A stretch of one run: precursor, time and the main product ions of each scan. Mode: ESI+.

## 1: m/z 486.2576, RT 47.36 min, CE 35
144.9349=7.2,159.0150=2.5,162.9048=17.7,
292.8549=9.1,303.0117=7.9,320.2314=13.1,
320.9533=88.3,338.3088=13.0,338.9154=100.0,
450.9705=2.8,467.9262=7.1,468.8158=23.6

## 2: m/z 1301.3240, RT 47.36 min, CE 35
1283.9906=100.0

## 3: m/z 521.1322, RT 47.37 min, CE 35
152.9788=3.3,271.1266=12.0,272.2932=17.3,
273.0868=100.0,297.1213=6.2,315.1807=8.9,
339.1065=4.0,381.1461=7.6,383.1917=2.3,
485.0816=9.7,503.1522=15.9

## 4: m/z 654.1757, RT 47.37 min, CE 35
271.0848=31.0,272.1033=38.3,273.0903=23.5,
274.1542=17.3,404.1618=6.8,405.1977=6.2,
406.1629=5.9,519.0986=3.7,520.1318=24.1,
521.1507=36.5,522.1513=100.0,636.4119=3.5

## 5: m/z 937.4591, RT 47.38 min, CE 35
274.2314=33.3,571.2226=34.9,877.9638=28.1,
893.3745=28.2,919.4647=100.0

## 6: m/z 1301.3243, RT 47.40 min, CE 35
1215.6553=100.0

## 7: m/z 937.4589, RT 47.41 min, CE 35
774.9139=68.6,846.3484=81.2,919.3214=100.0

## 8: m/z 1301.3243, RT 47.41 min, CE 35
1035.4642=45.5,1239.7299=100.0,1269.2129=48.2,
1283.3043=95.3

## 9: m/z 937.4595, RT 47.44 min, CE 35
338.6971=100.0,713.2441=55.1,757.7337=78.9

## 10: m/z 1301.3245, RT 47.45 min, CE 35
904.5011=76.4,1133.3438=84.4,1192.0150=100.0

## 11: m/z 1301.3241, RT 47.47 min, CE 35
1136.3914=100.0

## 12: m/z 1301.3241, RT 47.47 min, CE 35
519.3446=53.7,520.3845=20.4,651.1738=65.5,
652.3724=100.0,783.9454=24.3,933.9258=24.3,
1004.2728=14.8,1116.6787=31.9,1170.4326=18.7,
1284.2922=57.2

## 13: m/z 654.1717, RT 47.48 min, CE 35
271.1780=98.7,272.1416=100.0,273.1024=72.0,
274.1935=21.4,404.1656=2.2,405.2230=2.6,
433.2797=2.9,434.1572=4.2,435.2825=5.4,
436.2220=4.4,476.2664=2.3,477.1916=5.6,
478.2233=3.9,519.3250=17.5,520.2902=43.6,
521.2260=90.6,522.2690=60.3,566.1402=2.1,
567.1673=11.4,568.1322=8.2,636.0842=2.0

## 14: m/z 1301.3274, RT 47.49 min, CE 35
650.9763=100.0,652.3981=59.0,1057.9176=36.8,
1248.6420=33.3,1269.7518=78.6,1273.5970=65.9,
1284.4064=94.5

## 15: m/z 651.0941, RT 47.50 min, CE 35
271.0902=100.0,403.2192=2.3,433.1964=5.5,
475.2217=3.5,519.1354=64.6,565.1235=6.2

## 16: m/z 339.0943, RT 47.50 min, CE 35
147.0154=32.6,218.9491=100.0,280.1690=20.3,
292.2198=29.8,293.1369=24.4,302.8884=18.3,
307.0518=18.2,308.1756=20.3,310.2614=22.4,
311.1752=26.5,320.3730=73.7,321.1132=75.9

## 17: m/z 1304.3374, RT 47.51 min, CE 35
1077.7678=100.0,1139.3579=26.2,1259.5184=29.2

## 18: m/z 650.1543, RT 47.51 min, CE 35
226.9389=99.4,631.2195=100.0

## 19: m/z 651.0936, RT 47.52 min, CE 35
271.1022=100.0,433.2330=5.4,475.1917=3.8,
519.1508=62.2,565.1469=5.7

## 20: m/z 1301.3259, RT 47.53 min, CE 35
652.3804=53.9,950.8788=46.9,1284.2495=100.0,
1285.1735=50.5

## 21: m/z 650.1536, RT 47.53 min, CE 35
394.7141=92.0,469.4986=60.9,492.4581=100.0

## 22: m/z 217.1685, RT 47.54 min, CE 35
133.2049=100.0,172.0374=68.0

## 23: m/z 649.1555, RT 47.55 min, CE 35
491.6744=38.9,573.5683=16.1,591.5689=14.1,
601.5941=17.6,616.3126=100.0,617.5468=12.4,
631.4208=17.6

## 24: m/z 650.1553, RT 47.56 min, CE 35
488.4033=76.4,602.3878=100.0

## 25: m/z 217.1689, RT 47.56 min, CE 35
187.1581=81.6,189.0579=100.0,199.1396=76.4

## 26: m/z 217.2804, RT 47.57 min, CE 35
108.9790=50.4,114.9586=76.2,175.0649=100.0,
185.9067=45.1,189.0310=55.6,203.1160=29.8

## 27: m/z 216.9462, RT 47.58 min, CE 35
107.1152=100.0,146.7412=91.4,161.0147=59.0,
175.0340=91.5

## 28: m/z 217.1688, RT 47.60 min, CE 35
124.9653=100.0

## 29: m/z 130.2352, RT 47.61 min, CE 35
70.0854=36.5,74.0229=97.4,83.9816=100.0,
111.8676=23.3

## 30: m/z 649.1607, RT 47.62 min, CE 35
458.9801=100.0

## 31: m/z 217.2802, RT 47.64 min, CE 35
156.8997=63.2,189.0787=100.0

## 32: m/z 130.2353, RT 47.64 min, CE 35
73.9862=46.9,84.0402=100.0,109.0659=77.7

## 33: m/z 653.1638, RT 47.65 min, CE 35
271.1601=100.0,272.1283=85.3,273.1530=10.4,
404.2962=2.2,433.1945=3.2,434.1453=6.3,
476.1925=5.9,519.3391=32.1,520.1944=91.2,
521.2049=18.7,566.1550=11.9

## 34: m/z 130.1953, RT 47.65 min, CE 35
73.9933=9.0,83.8986=100.0,93.8973=2.8,
100.1372=2.8

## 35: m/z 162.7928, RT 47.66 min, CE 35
127.6165=100.0

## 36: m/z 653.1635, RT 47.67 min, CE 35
271.1469=94.5,272.1390=90.6,273.0957=8.9,
404.1495=2.7,433.1473=2.6,434.1317=6.7,
476.2087=4.7,502.2797=2.2,519.1791=24.1,
520.1803=100.0,521.1732=13.3,565.2893=2.3,
566.1666=10.3

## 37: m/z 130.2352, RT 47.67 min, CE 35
83.9108=100.0,112.0792=18.4

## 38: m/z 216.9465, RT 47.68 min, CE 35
143.1101=100.0,189.1517=72.3

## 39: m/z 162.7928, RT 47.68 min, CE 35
105.9377=31.3,131.0090=100.0,133.9512=83.4,
145.0195=95.9

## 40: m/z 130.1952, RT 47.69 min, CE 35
83.9930=100.0

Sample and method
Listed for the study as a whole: Petroselinum crispum, blank sample
Instrument: LTQ-FT (Thermo Fisher Scientific)
Run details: tissue: shoot; organism: Petroselinum crispum; treatment: cultivation shelf grown, 34S labeled
Study: LC-MS analysis of parsley
